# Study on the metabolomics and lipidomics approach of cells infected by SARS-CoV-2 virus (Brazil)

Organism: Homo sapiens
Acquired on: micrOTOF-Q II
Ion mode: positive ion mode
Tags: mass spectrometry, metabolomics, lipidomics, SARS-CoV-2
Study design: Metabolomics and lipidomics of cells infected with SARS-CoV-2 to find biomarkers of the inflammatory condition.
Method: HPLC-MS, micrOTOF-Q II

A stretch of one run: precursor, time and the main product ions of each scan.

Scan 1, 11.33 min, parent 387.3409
m/z 95.0828, Int. 100.00
m/z 96.0935, Int. 19.14
m/z 97.0618, Int. 19.14
m/z 99.0695, Int. 19.62
m/z 101.0522, Int. 46.41
m/z 110.1120, Int. 20.57
m/z 111.0518, Int. 20.09
m/z 263.2378, Int. 85.16
m/z 264.2412, Int. 43.07
m/z 271.2122, Int. 19.62
m/z 281.2396, Int. 47.85
m/z 292.0109, Int. 22.01
m/z 299.2627, Int. 49.76
m/z 300.2671, Int. 28.22

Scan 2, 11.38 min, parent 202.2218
m/z 96.9365, Int. 2.38
m/z 99.9978, Int. 3.21
m/z 100.1078, Int. 62.26
m/z 107.1049, Int. 2.63
m/z 123.0554, Int. 3.21
m/z 128.1404, Int. 2.47
m/z 142.1574, Int. 100.00
m/z 143.1661, Int. 14.88
m/z 146.1642, Int. 3.29
m/z 184.2017, Int. 2.71

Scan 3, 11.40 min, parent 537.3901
m/z 117.0631, Int. 2.67
m/z 277.2074, Int. 3.10
m/z 327.1992, Int. 5.98
m/z 333.0816, Int. 3.58
m/z 389.3413, Int. 3.10
m/z 497.2597, Int. 3.63
m/z 502.3969, Int. 2.99
m/z 503.4170, Int. 4.75
m/z 518.3907, Int. 3.31
m/z 522.3059, Int. 2.67
m/z 524.5749, Int. 2.83
m/z 534.3165, Int. 2.72
m/z 535.3879, Int. 5.66
m/z 537.3923, Int. 100.00

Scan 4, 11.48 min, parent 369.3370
m/z 92.0456, Int. 50.53
m/z 95.0799, Int. 87.89
m/z 105.0688, Int. 73.60
m/z 107.0858, Int. 57.15
m/z 109.0957, Int. 100.00
m/z 110.0929, Int. 45.04
m/z 117.0588, Int. 60.44
m/z 122.0998, Int. 41.75
m/z 284.0823, Int. 59.34
m/z 293.1306, Int. 43.95
m/z 324.3269, Int. 97.81
m/z 325.3195, Int. 60.44
m/z 339.1147, Int. 56.05
m/z 367.2282, Int. 47.24

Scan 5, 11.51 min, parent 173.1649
m/z 99.0541, Int. 25.71
m/z 100.0659, Int. 33.33
m/z 114.2299, Int. 4.76
m/z 130.1512, Int. 100.00
m/z 131.8184, Int. 24.76

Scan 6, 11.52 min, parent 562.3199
m/z 104.1078, Int. 31.81
m/z 130.1604, Int. 4.03
m/z 339.2550, Int. 19.17
m/z 344.7816, Int. 3.70
m/z 365.2154, Int. 3.86
m/z 424.2982, Int. 3.70
m/z 431.3401, Int. 4.67
m/z 503.0207, Int. 4.27
m/z 503.2507, Int. 90.58
m/z 504.2533, Int. 30.20
m/z 505.2442, Int. 9.01
m/z 506.2643, Int. 7.73
m/z 547.3283, Int. 4.11
m/z 562.3250, Int. 100.00

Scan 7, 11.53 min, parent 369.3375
m/z 105.0851, Int. 69.21
m/z 107.0816, Int. 72.30
m/z 109.0958, Int. 93.83
m/z 111.1225, Int. 64.59
m/z 117.0647, Int. 61.54
m/z 121.1185, Int. 59.99
m/z 132.0379, Int. 72.30
m/z 147.1115, Int. 100.00
m/z 307.2666, Int. 84.57
m/z 309.1635, Int. 59.99
m/z 324.0125, Int. 61.54
m/z 324.3047, Int. 59.99
m/z 329.2285, Int. 73.84
m/z 355.1647, Int. 69.21

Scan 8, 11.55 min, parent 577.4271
m/z 130.1491, Int. 25.83
m/z 289.1791, Int. 27.81
m/z 337.2432, Int. 24.49
m/z 343.0157, Int. 25.83
m/z 346.0292, Int. 43.05
m/z 374.0100, Int. 28.47
m/z 374.2189, Int. 27.81
m/z 383.3018, Int. 72.17
m/z 384.3470, Int. 27.81
m/z 405.3010, Int. 100.00
m/z 429.1929, Int. 30.47
m/z 475.2773, Int. 35.10
m/z 511.3747, Int. 27.16
m/z 561.8458, Int. 29.81

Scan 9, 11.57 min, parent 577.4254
m/z 104.1034, Int. 22.84
m/z 110.0995, Int. 19.83
m/z 285.2081, Int. 19.39
m/z 340.0655, Int. 18.96
m/z 369.2992, Int. 18.96
m/z 374.0323, Int. 47.41
m/z 383.3095, Int. 100.00
m/z 384.3228, Int. 45.68
m/z 412.3222, Int. 25.00
m/z 423.3269, Int. 21.12
m/z 496.9110, Int. 23.70
m/z 503.3100, Int. 20.26
m/z 506.9611, Int. 19.39
m/z 559.4651, Int. 28.44

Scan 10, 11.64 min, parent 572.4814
m/z 95.0804, Int. 7.58
m/z 120.0567, Int. 4.72
m/z 130.1604, Int. 4.92
m/z 286.0893, Int. 5.71
m/z 291.2052, Int. 4.72
m/z 355.2777, Int. 5.61
m/z 371.2260, Int. 23.23
m/z 372.2351, Int. 11.42
m/z 374.2288, Int. 5.91
m/z 383.3184, Int. 100.00
m/z 384.3171, Int. 35.82
m/z 440.2582, Int. 4.53
m/z 457.0466, Int. 8.56
m/z 461.1716, Int. 4.53

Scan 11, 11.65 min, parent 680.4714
m/z 327.0739, Int. 16.88
m/z 383.1357, Int. 37.33
m/z 384.1423, Int. 8.84
m/z 439.2032, Int. 50.05
m/z 440.2039, Int. 14.61
m/z 495.2679, Int. 25.83
m/z 496.2583, Int. 12.12
m/z 546.3491, Int. 24.72
m/z 551.3226, Int. 6.22
m/z 607.3876, Int. 30.57
m/z 608.3954, Int. 17.33
m/z 663.4507, Int. 100.00
m/z 664.4562, Int. 60.40
m/z 665.4639, Int. 16.09

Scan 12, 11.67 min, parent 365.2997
m/z 109.0513, Int. 23.88
m/z 112.1022, Int. 40.55
m/z 135.0708, Int. 22.07
m/z 157.0263, Int. 17.57
m/z 302.0075, Int. 23.88
m/z 303.2735, Int. 36.94
m/z 313.2442, Int. 18.92
m/z 331.2553, Int. 28.83
m/z 332.2701, Int. 18.02
m/z 346.0014, Int. 27.93
m/z 347.1621, Int. 18.02
m/z 349.2714, Int. 100.00
m/z 349.3991, Int. 19.37
m/z 363.2449, Int. 18.92

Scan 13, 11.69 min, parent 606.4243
m/z 117.0904, Int. 32.64
m/z 270.2719, Int. 34.03
m/z 289.2537, Int. 33.33
m/z 309.2782, Int. 70.12
m/z 322.0040, Int. 100.00
m/z 324.0240, Int. 41.67
m/z 325.0320, Int. 34.03
m/z 395.2459, Int. 44.43
m/z 412.3070, Int. 35.42
m/z 449.2848, Int. 33.33
m/z 523.1603, Int. 34.03
m/z 547.3434, Int. 44.43
m/z 586.4042, Int. 40.97
m/z 591.3556, Int. 75.68

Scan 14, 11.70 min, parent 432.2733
m/z 107.0744, Int. 34.23
m/z 108.1055, Int. 23.54
m/z 121.0621, Int. 24.60
m/z 158.1341, Int. 26.20
m/z 295.2184, Int. 50.78
m/z 299.0902, Int. 27.27
m/z 305.1387, Int. 24.60
m/z 309.1826, Int. 26.73
m/z 365.2996, Int. 62.55
m/z 393.2950, Int. 34.23
m/z 414.3404, Int. 27.81
m/z 415.2528, Int. 100.00
m/z 416.2496, Int. 31.54
m/z 430.3071, Int. 36.89

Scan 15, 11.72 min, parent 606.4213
m/z 116.0785, Int. 54.05
m/z 269.1699, Int. 37.21
m/z 284.7215, Int. 30.81
m/z 299.0598, Int. 34.30
m/z 309.2629, Int. 41.87
m/z 322.0041, Int. 100.00
m/z 355.0632, Int. 37.79
m/z 395.2913, Int. 34.89
m/z 441.2850, Int. 29.08
m/z 450.2871, Int. 26.73
m/z 516.2440, Int. 29.66
m/z 528.3831, Int. 34.30
m/z 547.3614, Int. 59.33
m/z 591.4237, Int. 35.47

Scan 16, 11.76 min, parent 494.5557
m/z 54.0280, Int. 3.16
m/z 97.0910, Int. 2.94
m/z 104.1032, Int. 6.32
m/z 111.0747, Int. 2.87
m/z 120.0821, Int. 3.52
m/z 283.1742, Int. 5.38
m/z 290.0245, Int. 3.59
m/z 363.1783, Int. 2.80
m/z 384.4671, Int. 2.94
m/z 409.3328, Int. 4.88
m/z 475.3626, Int. 2.94
m/z 477.3990, Int. 3.09
m/z 478.3338, Int. 5.46
m/z 494.5618, Int. 100.00

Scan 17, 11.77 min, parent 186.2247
m/z 97.0564, Int. 8.43
m/z 128.1514, Int. 12.65
m/z 129.1422, Int. 8.43
m/z 130.1541, Int. 100.00
m/z 131.1611, Int. 21.31

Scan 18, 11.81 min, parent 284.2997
m/z 91.0478, Int. 1.69
m/z 103.0537, Int. 1.89
m/z 130.1529, Int. 2.35
m/z 135.1237, Int. 0.61
m/z 222.0858, Int. 1.53
m/z 266.3142, Int. 0.97
m/z 284.2977, Int. 100.00

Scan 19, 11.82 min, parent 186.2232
m/z 112.1126, Int. 10.77
m/z 130.1572, Int. 100.00
m/z 131.1745, Int. 20.68

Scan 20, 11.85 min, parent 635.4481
m/z 99.0691, Int. 91.11
m/z 108.9101, Int. 56.69
m/z 115.0768, Int. 67.77
m/z 285.7145, Int. 60.01
m/z 345.7298, Int. 53.32
m/z 378.2598, Int. 60.01
m/z 437.2312, Int. 54.44
m/z 453.3175, Int. 70.02
m/z 470.3304, Int. 100.00
m/z 475.2632, Int. 54.44
m/z 493.3240, Int. 57.76
m/z 548.3609, Int. 85.55
m/z 586.4244, Int. 77.78
m/z 633.4523, Int. 63.33

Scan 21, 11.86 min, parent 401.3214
m/z 93.0741, Int. 16.19
m/z 95.0742, Int. 21.17
m/z 97.0223, Int. 18.26
m/z 100.1107, Int. 18.68
m/z 109.0934, Int. 34.03
m/z 127.1085, Int. 32.37
m/z 181.1239, Int. 20.34
m/z 277.2203, Int. 33.62
m/z 280.1800, Int. 14.53
m/z 295.2272, Int. 100.00
m/z 296.2195, Int. 22.41
m/z 317.3007, Int. 17.85
m/z 365.3195, Int. 29.47
m/z 399.3094, Int. 29.05

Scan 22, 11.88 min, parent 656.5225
m/z 306.2612, Int. 6.33
m/z 327.2050, Int. 4.64
m/z 327.2914, Int. 4.30
m/z 353.2065, Int. 6.41
m/z 357.3315, Int. 8.27
m/z 415.2517, Int. 19.24
m/z 459.2829, Int. 34.77
m/z 475.2940, Int. 4.56
m/z 591.2916, Int. 4.30
m/z 639.4980, Int. 60.16
m/z 639.7352, Int. 6.50
m/z 640.5031, Int. 28.44
m/z 641.4894, Int. 8.10
m/z 656.5303, Int. 100.00

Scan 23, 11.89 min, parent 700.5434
m/z 117.0913, Int. 5.51
m/z 285.0072, Int. 6.18
m/z 299.0493, Int. 7.69
m/z 371.0970, Int. 9.05
m/z 372.0977, Int. 5.81
m/z 446.1124, Int. 5.65
m/z 459.2751, Int. 7.62
m/z 503.3120, Int. 10.94
m/z 546.3661, Int. 5.88
m/z 683.5255, Int. 45.24
m/z 684.5552, Int. 6.34
m/z 685.5282, Int. 8.14
m/z 698.5399, Int. 5.43
m/z 700.5507, Int. 100.00

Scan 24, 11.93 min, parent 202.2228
m/z 76.9459, Int. 2.29
m/z 98.0932, Int. 2.84
m/z 100.1077, Int. 85.64
m/z 101.1070, Int. 4.57
m/z 102.0812, Int. 3.40
m/z 103.1035, Int. 2.36
m/z 128.1335, Int. 3.05
m/z 142.1590, Int. 100.00
m/z 143.1604, Int. 15.38
m/z 146.1490, Int. 2.91

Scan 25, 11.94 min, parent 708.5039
m/z 327.0771, Int. 4.60
m/z 383.1333, Int. 31.59
m/z 384.1425, Int. 5.70
m/z 439.2001, Int. 57.47
m/z 440.2100, Int. 14.73
m/z 495.2666, Int. 48.14
m/z 496.2623, Int. 17.57
m/z 551.3259, Int. 3.53
m/z 607.3937, Int. 12.40
m/z 608.3931, Int. 8.70
m/z 663.4495, Int. 100.00
m/z 664.4579, Int. 44.41
m/z 665.4528, Int. 11.23
m/z 708.5035, Int. 21.30

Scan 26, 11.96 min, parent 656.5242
m/z 105.0657, Int. 7.46
m/z 133.0868, Int. 7.21
m/z 294.2202, Int. 7.08
m/z 313.3026, Int. 11.00
m/z 333.2307, Int. 6.70
m/z 357.3969, Int. 7.59
m/z 358.3353, Int. 8.59
m/z 371.2382, Int. 7.33
m/z 415.2554, Int. 15.04
m/z 459.2813, Int. 41.72
m/z 639.4978, Int. 64.99
m/z 640.4915, Int. 16.43
m/z 641.4848, Int. 13.78
m/z 656.5277, Int. 100.00

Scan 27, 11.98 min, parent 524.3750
m/z 104.1039, Int. 41.38
m/z 109.0983, Int. 5.11
m/z 124.9966, Int. 17.01
m/z 133.0861, Int. 4.07
m/z 283.1848, Int. 8.66
m/z 298.3503, Int. 4.59
m/z 309.1841, Int. 3.97
m/z 313.3107, Int. 6.21
m/z 327.2011, Int. 20.57
m/z 357.3209, Int. 3.55
m/z 506.3695, Int. 23.37
m/z 507.4081, Int. 16.44
m/z 522.3646, Int. 4.33
m/z 522.5934, Int. 100.00

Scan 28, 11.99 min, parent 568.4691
m/z 90.0569, Int. 8.02
m/z 91.0463, Int. 8.56
m/z 309.2420, Int. 7.13
m/z 313.3344, Int. 10.16
m/z 327.2000, Int. 20.68
m/z 371.2310, Int. 78.42
m/z 376.2607, Int. 6.95
m/z 395.0565, Int. 7.49
m/z 402.2390, Int. 8.56
m/z 410.2542, Int. 7.31
m/z 515.3451, Int. 7.31
m/z 533.3766, Int. 7.31
m/z 551.4540, Int. 100.00
m/z 552.4508, Int. 15.87

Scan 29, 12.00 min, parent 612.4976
m/z 279.2420, Int. 30.05
m/z 299.0674, Int. 30.91
m/z 301.0555, Int. 23.03
m/z 313.3131, Int. 34.28
m/z 337.2173, Int. 23.03
m/z 355.0723, Int. 42.14
m/z 357.3319, Int. 35.40
m/z 371.2267, Int. 36.52
m/z 403.3350, Int. 24.44
m/z 415.2595, Int. 89.31
m/z 579.1216, Int. 25.56
m/z 595.4702, Int. 100.00
m/z 596.4700, Int. 41.58
m/z 612.4988, Int. 53.66

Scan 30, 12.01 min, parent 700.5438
m/z 97.0671, Int. 8.64
m/z 287.1648, Int. 8.96
m/z 311.2984, Int. 13.12
m/z 312.3121, Int. 7.84
m/z 314.3177, Int. 8.16
m/z 357.3324, Int. 22.88
m/z 371.1068, Int. 23.36
m/z 428.3174, Int. 7.84
m/z 429.0834, Int. 8.16
m/z 459.3007, Int. 10.40
m/z 503.2867, Int. 24.48
m/z 683.5184, Int. 61.28
m/z 684.5222, Int. 21.12
m/z 700.5503, Int. 100.00

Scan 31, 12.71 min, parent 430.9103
m/z 115.9595, Int. 3.82
m/z 141.8627, Int. 4.51
m/z 158.9664, Int. 100.00
m/z 159.1370, Int. 2.43
m/z 294.9489, Int. 19.09
m/z 362.9350, Int. 13.20
m/z 379.6803, Int. 8.33

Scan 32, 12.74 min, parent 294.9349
m/z 158.9588, Int. 100.00
m/z 159.9729, Int. 17.87
m/z 163.1511, Int. 2.90
m/z 265.1503, Int. 16.43
m/z 276.1238, Int. 17.40

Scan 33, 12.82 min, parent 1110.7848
m/z 158.9617, Int. 8.68
m/z 294.9355, Int. 3.03
m/z 430.9118, Int. 100.00
m/z 431.9080, Int. 6.74
m/z 566.8892, Int. 24.08
m/z 567.9012, Int. 4.18
m/z 702.8635, Int. 24.40
m/z 838.8351, Int. 49.83
m/z 839.8377, Int. 6.09
m/z 974.8052, Int. 3.87

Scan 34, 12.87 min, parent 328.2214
m/z 97.8647, Int. 2.49
m/z 97.9133, Int. 3.53
m/z 98.0937, Int. 63.18
m/z 99.0938, Int. 6.65
m/z 138.1260, Int. 3.53
m/z 153.0556, Int. 3.12
m/z 293.9385, Int. 2.29
m/z 310.2146, Int. 12.48
m/z 328.2189, Int. 100.00

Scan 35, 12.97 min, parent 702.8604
m/z 158.9651, Int. 7.64
m/z 294.9373, Int. 13.99
m/z 430.9126, Int. 100.00
m/z 431.9189, Int. 12.77

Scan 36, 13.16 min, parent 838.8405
m/z 158.9644, Int. 5.03
m/z 430.9127, Int. 100.00
m/z 431.9166, Int. 35.77
m/z 432.0709, Int. 2.31
m/z 432.9142, Int. 14.01
m/z 566.8795, Int. 3.90

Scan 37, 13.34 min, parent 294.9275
m/z 115.9597, Int. 11.78
m/z 158.9620, Int. 100.00

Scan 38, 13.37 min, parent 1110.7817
m/z 158.9631, Int. 11.10
m/z 294.9350, Int. 4.67
m/z 430.9116, Int. 100.00
m/z 431.9125, Int. 7.61
m/z 566.8864, Int. 30.44
m/z 567.8885, Int. 2.80
m/z 702.8643, Int. 19.75
m/z 703.8524, Int. 2.01
m/z 838.8368, Int. 44.75
m/z 839.8322, Int. 6.76
m/z 974.8193, Int. 4.79

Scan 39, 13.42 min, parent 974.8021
m/z 158.9679, Int. 5.36
m/z 294.9370, Int. 3.31
m/z 362.9073, Int. 2.21
m/z 430.9103, Int. 100.00
m/z 431.9186, Int. 17.43
m/z 432.9109, Int. 7.78
m/z 566.8900, Int. 4.95
m/z 567.8977, Int. 2.09
m/z 702.8635, Int. 11.98
m/z 703.8615, Int. 6.08
m/z 839.8334, Int. 2.56

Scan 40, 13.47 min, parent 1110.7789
m/z 158.9654, Int. 10.60
m/z 430.9123, Int. 100.00
m/z 431.9070, Int. 5.13
m/z 566.8902, Int. 32.18
m/z 567.8915, Int. 2.16
m/z 702.8584, Int. 27.37
m/z 703.8579, Int. 2.99
m/z 838.8340, Int. 51.27
m/z 839.8369, Int. 7.39
m/z 840.8562, Int. 2.18
m/z 974.8151, Int. 5.32

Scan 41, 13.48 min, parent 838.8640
m/z 158.9586, Int. 6.30
m/z 294.9297, Int. 2.80
m/z 430.9106, Int. 100.00
m/z 431.9183, Int. 25.29
m/z 432.9050, Int. 10.02
m/z 566.8857, Int. 4.34
m/z 567.8918, Int. 2.05
m/z 703.8563, Int. 2.16

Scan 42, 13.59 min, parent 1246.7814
m/z 158.9664, Int. 8.47
m/z 294.9425, Int. 6.98
m/z 430.9129, Int. 100.00
m/z 431.9164, Int. 6.26
m/z 432.9219, Int. 2.07
m/z 566.8929, Int. 2.83
m/z 702.8620, Int. 29.25
m/z 703.8610, Int. 2.24
m/z 838.8405, Int. 18.26
m/z 839.8287, Int. 2.83
m/z 974.8159, Int. 49.27
m/z 975.8132, Int. 8.23
m/z 1110.7732, Int. 6.88
m/z 1246.7666, Int. 6.04

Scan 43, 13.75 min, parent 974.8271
m/z 158.9728, Int. 4.21
m/z 430.9120, Int. 100.00
m/z 431.9200, Int. 19.54
m/z 432.9185, Int. 10.31
m/z 433.9930, Int. 2.37
m/z 566.8802, Int. 6.84
m/z 567.8886, Int. 2.00
m/z 702.8487, Int. 2.23

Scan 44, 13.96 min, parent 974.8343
m/z 158.9678, Int. 7.16
m/z 430.9125, Int. 100.00
m/z 431.9131, Int. 25.76
m/z 566.8802, Int. 6.98
m/z 567.8842, Int. 3.41
m/z 702.8621, Int. 11.32
m/z 703.8622, Int. 2.13
m/z 838.8237, Int. 2.13

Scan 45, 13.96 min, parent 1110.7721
m/z 158.9659, Int. 13.57
m/z 294.9467, Int. 4.66
m/z 430.9137, Int. 100.00
m/z 431.9122, Int. 8.00
m/z 566.8870, Int. 31.84
m/z 567.8701, Int. 3.28
m/z 702.8675, Int. 23.39
m/z 703.8607, Int. 3.41
m/z 838.8355, Int. 54.15
m/z 839.8375, Int. 5.82
m/z 974.8160, Int. 6.98

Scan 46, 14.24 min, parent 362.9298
m/z 90.9769, Int. 63.03
m/z 158.9550, Int. 80.44
m/z 361.1452, Int. 100.00

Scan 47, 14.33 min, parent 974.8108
m/z 158.9614, Int. 3.44
m/z 430.9117, Int. 100.00
m/z 431.9128, Int. 19.35
m/z 432.0686, Int. 2.41
m/z 432.9208, Int. 7.47
m/z 566.8896, Int. 7.11
m/z 567.9323, Int. 2.08
m/z 702.8628, Int. 10.05
m/z 703.8690, Int. 2.08
m/z 704.8734, Int. 2.41
m/z 839.8652, Int. 2.12

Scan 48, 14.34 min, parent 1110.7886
m/z 158.9640, Int. 6.68
m/z 294.9373, Int. 7.90
m/z 430.9130, Int. 100.00
m/z 431.9196, Int. 5.86
m/z 566.8912, Int. 37.11
m/z 567.8671, Int. 2.24
m/z 702.8611, Int. 26.07
m/z 838.8378, Int. 50.20
m/z 839.8357, Int. 8.25
m/z 974.8115, Int. 4.24

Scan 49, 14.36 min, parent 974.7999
m/z 158.9647, Int. 10.66
m/z 294.9317, Int. 2.24
m/z 430.9141, Int. 100.00
m/z 431.9145, Int. 17.86
m/z 432.9139, Int. 5.15
m/z 566.8821, Int. 8.82
m/z 702.8525, Int. 3.89
m/z 703.8776, Int. 3.79

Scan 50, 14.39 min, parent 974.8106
m/z 158.9696, Int. 3.94
m/z 430.9135, Int. 100.00
m/z 431.9178, Int. 27.78
m/z 432.9105, Int. 10.20
m/z 566.8867, Int. 6.03
m/z 568.8986, Int. 3.32
m/z 702.8675, Int. 10.95
m/z 838.8346, Int. 3.81
m/z 839.8289, Int. 2.15

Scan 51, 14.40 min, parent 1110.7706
m/z 158.9676, Int. 8.22
m/z 294.9371, Int. 3.70
m/z 430.9125, Int. 100.00
m/z 431.9142, Int. 5.79
m/z 566.8869, Int. 36.84
m/z 567.8861, Int. 5.94
m/z 702.8638, Int. 25.88
m/z 703.8608, Int. 4.03
m/z 838.8385, Int. 50.00
m/z 839.8362, Int. 7.82
m/z 840.8493, Int. 2.36
m/z 974.8205, Int. 7.43

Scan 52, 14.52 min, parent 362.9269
m/z 158.9706, Int. 47.52
m/z 208.9944, Int. 13.86
m/z 360.1011, Int. 20.80
m/z 361.2198, Int. 100.00

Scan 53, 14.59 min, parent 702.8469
m/z 158.9623, Int. 13.99
m/z 294.9385, Int. 14.88
m/z 430.9139, Int. 100.00
m/z 431.9185, Int. 11.80

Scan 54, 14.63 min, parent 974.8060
m/z 158.9651, Int. 4.35
m/z 430.9127, Int. 100.00
m/z 431.9213, Int. 24.74
m/z 432.9077, Int. 10.96
m/z 566.8940, Int. 7.65
m/z 567.8900, Int. 4.94
m/z 702.8697, Int. 11.69
m/z 703.8925, Int. 2.71

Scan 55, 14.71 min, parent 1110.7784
m/z 158.9657, Int. 12.44
m/z 294.9454, Int. 4.63
m/z 430.9128, Int. 100.00
m/z 431.9166, Int. 3.36
m/z 566.8854, Int. 33.30
m/z 702.8592, Int. 20.19
m/z 703.8642, Int. 2.84
m/z 838.8389, Int. 46.92
m/z 839.8328, Int. 6.77
m/z 974.8248, Int. 4.77

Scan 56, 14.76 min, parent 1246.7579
m/z 158.9667, Int. 8.87
m/z 294.9392, Int. 9.64
m/z 430.9127, Int. 100.00
m/z 431.9140, Int. 9.55
m/z 432.9156, Int. 2.26
m/z 566.8798, Int. 4.29
m/z 702.8589, Int. 39.11
m/z 703.8722, Int. 7.17
m/z 838.8402, Int. 19.24
m/z 839.8429, Int. 2.08
m/z 974.8177, Int. 54.88
m/z 975.8198, Int. 8.31
m/z 1110.7843, Int. 6.74
m/z 1246.7418, Int. 4.69

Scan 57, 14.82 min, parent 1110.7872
m/z 158.9664, Int. 9.23
m/z 294.9376, Int. 3.80
m/z 430.9106, Int. 100.00
m/z 431.9151, Int. 7.43
m/z 566.8884, Int. 31.30
m/z 567.8839, Int. 2.79
m/z 702.8639, Int. 21.63
m/z 838.8392, Int. 47.12
m/z 839.8483, Int. 7.32
m/z 974.7997, Int. 4.62

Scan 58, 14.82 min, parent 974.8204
m/z 158.9684, Int. 4.19
m/z 294.9416, Int. 2.18
m/z 430.9117, Int. 100.00
m/z 431.9165, Int. 19.19
m/z 432.9257, Int. 10.03
m/z 566.8971, Int. 5.00
m/z 702.8541, Int. 3.99
m/z 703.8468, Int. 4.39

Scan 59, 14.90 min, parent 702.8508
m/z 158.9637, Int. 12.34
m/z 294.9376, Int. 9.59
m/z 430.9128, Int. 100.00
m/z 431.9172, Int. 12.35

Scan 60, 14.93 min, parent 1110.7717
m/z 158.9637, Int. 7.90
m/z 294.9362, Int. 2.97
m/z 430.9141, Int. 100.00
m/z 431.9162, Int. 4.61
m/z 432.9139, Int. 2.58
m/z 566.8854, Int. 38.65
m/z 567.8929, Int. 4.98
m/z 702.8643, Int. 26.29
m/z 703.8568, Int. 2.54
m/z 838.8382, Int. 52.49
m/z 839.8323, Int. 7.06
m/z 840.8304, Int. 2.51
m/z 974.8091, Int. 8.01
